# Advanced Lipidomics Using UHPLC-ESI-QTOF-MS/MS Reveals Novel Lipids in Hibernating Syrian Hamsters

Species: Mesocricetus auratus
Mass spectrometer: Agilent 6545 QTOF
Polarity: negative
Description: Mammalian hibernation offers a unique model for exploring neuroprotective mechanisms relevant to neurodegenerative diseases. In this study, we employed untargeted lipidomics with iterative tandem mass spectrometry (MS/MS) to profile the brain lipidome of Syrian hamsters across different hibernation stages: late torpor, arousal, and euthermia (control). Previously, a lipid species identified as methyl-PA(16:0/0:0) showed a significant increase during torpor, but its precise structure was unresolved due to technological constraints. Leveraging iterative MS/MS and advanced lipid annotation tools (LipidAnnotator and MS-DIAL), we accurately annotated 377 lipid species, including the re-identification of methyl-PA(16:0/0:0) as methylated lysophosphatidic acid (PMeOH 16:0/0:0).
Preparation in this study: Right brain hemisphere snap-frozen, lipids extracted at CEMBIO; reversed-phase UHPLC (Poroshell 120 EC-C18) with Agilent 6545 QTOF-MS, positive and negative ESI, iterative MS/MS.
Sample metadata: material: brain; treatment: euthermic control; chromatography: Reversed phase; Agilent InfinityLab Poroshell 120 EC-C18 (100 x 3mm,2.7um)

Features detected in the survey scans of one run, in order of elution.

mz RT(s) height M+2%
938.601 698 1.7e3 -
1530.191 698 1.3e3 -
822.789 698 9.8e2 -
834.562 698 7.1e3 -
934.576 698 6.4e3 14
602.527 698 4.3e3 32
1556.207 698 3.4e3 51
916.569 698 3.0e3 38
1016.578 698 2.2e3 -
940.565 698 2.2e3 -
850.822 698 1.5e3 -
1090.848 698 1.3e3 -
1098.581 698 1.0e3 -
926.652 699 6.4e3 -
898.624 699 3.7e3 -
1582.221 699 2.2e3 61
938.705 699 1.9e3 -
1008.656 699 1.7e3 -
1564.208 699 1.5e3 -
942.678 699 1.4e3 -
1030.675 699 1.0e3 -
551.482 699 6.2e3 -
970.628 699 5.4e3 -
1034.673 699 5.3e3 -
822.563 699 3.9e3 -
594.545 699 3.8e3 -
892.571 699 2.4e3 -
1102.852 699 1.7e3 -
1088.836 699 1.7e3 -
945.614 699 1.4e3 -
1136.836 699 1.3e3 -
998.567 699 9.8e2 -
701.535 700 6.9e3 -
896.660 700 6.9e3 -
460.329 700 3.9e3 -
1056.654 700 2.7e3 -
903.622 700 2.6e3 -
383.315 700 2.0e3 -
1094.916 700 1.9e3 -
1116.867 700 1.4e3 -
807.593 700 1.3e3 -
485.258 700 1.0e3 -
341.268 700 9.6e2 -
824.616 700 6.0e3 -
855.580 700 6.0e3 20
269.247 700 4.1e3 -
990.651 700 4.0e3 -
682.597 700 3.0e3 -
705.575 700 2.0e3 -
883.613 700 1.3e3 -
294.179 700 1.1e3 -
253.216 700 1.0e3 -
764.559 701 5.9e3 -
708.613 701 4.0e3 -
411.277 701 3.5e3 -
395.312 701 3.2e3 -
639.520 701 2.3e3 -
879.653 701 2.0e3 -
499.273 701 1.9e3 -
709.561 701 1.5e3 -
901.662 701 4.7e3 28
724.577 701 2.0e3 -
983.664 701 1.9e3 -
878.655 701 1.8e3 -
920.559 701 1.6e3 -
610.575 701 1.5e3 -
646.551 701 1.4e3 -
653.498 701 1.3e3 -
102.974 701 9.6e2 -
673.572 702 2.7e3 -
946.576 702 2.2e3 -
443.258 702 2.2e3 -
928.678 702 1.7e3 -
139.022 702 1.0e3 -
1028.577 702 1.0e3 -
827.624 702 8.3e3 21
578.550 702 6.0e3 -
863.683 702 5.4e3 -
455.277 702 2.5e3 -
699.588 702 2.5e3 -
830.598 702 2.4e3 -
938.655 702 2.1e3 -
945.687 702 1.8e3 -
297.278 702 1.7e3 -
1040.904 702 1.5e3 -
956.623 702 1.2e3 -
984.650 702 1.2e3 -
180.974 702 1.2e3 -
907.662 702 1.0e3 -
676.546 702 9.8e2 -
396.315 702 9.5e2 -
887.657 703 8.3e3 -
614.527 703 8.3e3 32
916.618 703 6.4e3 -
871.632 703 6.4e3 -
888.587 703 4.3e3 43
889.693 703 3.5e3 -
365.266 703 3.1e3 -
453.393 703 3.1e3 -
966.684 703 3.0e3 -
